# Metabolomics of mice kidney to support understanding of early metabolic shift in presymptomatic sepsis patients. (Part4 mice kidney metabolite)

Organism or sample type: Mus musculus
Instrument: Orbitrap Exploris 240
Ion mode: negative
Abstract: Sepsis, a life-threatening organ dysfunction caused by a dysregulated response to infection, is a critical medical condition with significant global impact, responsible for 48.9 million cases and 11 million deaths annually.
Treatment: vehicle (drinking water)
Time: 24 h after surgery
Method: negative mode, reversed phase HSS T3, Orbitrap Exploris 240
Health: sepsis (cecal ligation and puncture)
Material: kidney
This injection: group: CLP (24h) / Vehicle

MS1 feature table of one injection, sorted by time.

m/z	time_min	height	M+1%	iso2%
784.818	6.57	2.4e5	83	-
884.906	6.57	1.2e5	78	-
345.157	6.57	8.9e4	-	-
213.077	6.57	8.6e4	-	-
372.214	6.57	8.5e4	-	-
953.522	6.57	7.4e4	-	-
725.432	6.57	7.2e4	-	-
599.197	6.58	4.8e5	-	-
521.181	6.58	3.2e5	-	-
366.180	6.58	3.1e5	-	-
546.330	6.58	2.9e5	-	-
430.181	6.58	2.3e5	-	-
548.200	6.58	2.2e5	-	-
661.414	6.58	1.7e5	-	-
485.204	6.58	1.5e5	-	-
834.458	6.58	1.3e5	-	-
389.186	6.58	9.2e4	-	-
629.425	6.58	8.8e4	-	-
432.193	6.58	7.4e4	-	-
729.384	6.59	3.1e5	-	-
571.314	6.59	3.0e5	-	-
560.367	6.59	1.7e5	-	-
368.036	6.59	1.2e5	-	-
924.931	6.59	1.2e5	-	-
369.044	6.59	1.1e5	-	-
431.215	6.59	1.1e5	-	-
692.398	6.59	7.8e4	-	-
702.387	6.59	7.1e4	-	-
357.164	6.60	4.5e5	-	-
343.096	6.60	3.4e5	-	-
576.238	6.60	3.0e5	-	-
311.159	6.60	2.8e5	-	-
743.359	6.60	2.8e5	37	-
415.220	6.60	2.4e5	25	-
601.393	6.60	2.0e5	-	-
333.068	6.60	1.7e5	-	-
384.099	6.60	1.4e5	-	-
244.169	6.60	1.3e5	-	-
645.420	6.60	1.3e5	-	-
645.810	6.60	1.3e5	79	-
386.099	6.60	1.2e5	-	-
279.148	6.60	1.2e5	-	-
345.096	6.60	1.1e5	-	-
342.088	6.60	9.8e4	-	-
379.146	6.60	9.6e4	-	-
411.083	6.60	9.4e4	-	-
370.033	6.60	8.0e4	-	-
713.421	6.60	6.9e4	-	-
416.194	6.61	5.3e5	28	-
413.204	6.61	5.2e5	24	-
445.230	6.61	3.6e5	-	-
578.356	6.61	3.4e5	-	-
530.356	6.61	3.4e5	-	-
444.226	6.61	3.3e5	-	-
846.752	6.61	2.7e5	96	-
547.768	6.61	2.6e5	69	-
454.167	6.61	2.3e5	-	-
334.177	6.61	2.1e5	-	-
414.186	6.61	2.1e5	-	-
631.404	6.61	2.0e5	-	-
485.259	6.61	1.8e5	-	-
647.381	6.61	1.2e5	-	-
370.154	6.61	1.0e5	-	-
576.344	6.61	1.0e5	-	-
366.147	6.61	9.3e4	-	-
336.169	6.61	9.1e4	-	-
448.170	6.61	8.0e4	-	-
725.316	6.63	4.7e5	72	-
387.225	6.63	2.7e5	14	-
517.195	6.63	2.0e5	-	-
501.218	6.63	1.8e5	-	-
439.179	6.63	1.5e5	-	-
259.119	6.63	1.4e5	-	-
423.202	6.63	1.3e5	-	-
400.170	6.63	1.3e5	-	-
378.203	6.63	1.2e5	-	-
407.242	6.63	1.1e5	-	-
330.167	6.63	9.4e4	-	-
333.113	6.64	5.3e5	-	-
485.223	6.64	5.2e5	20	-
407.206	6.64	4.2e5	-	-
203.092	6.64	4.0e5	-	-
783.423	6.64	3.3e5	-	-
732.427	6.64	3.2e5	38	-
669.431	6.64	3.1e5	-	-
189.113	6.64	3.1e5	-	-
949.397	6.64	3.1e5	83	-
74.025	6.64	2.8e5	-	-
715.436	6.64	2.8e5	-	-
436.246	6.64	2.4e5	-	-
537.293	6.64	2.4e5	-	-
417.235	6.64	2.4e5	21	-
929.422	6.64	2.0e5	40	-
555.315	6.64	1.9e5	-	-
434.226	6.64	1.9e5	-	-
431.251	6.64	1.6e5	-	-
728.349	6.64	1.4e5	-	-
409.203	6.64	1.2e5	-	-
851.757	6.64	1.1e5	-	-
447.106	6.64	9.3e4	-	-
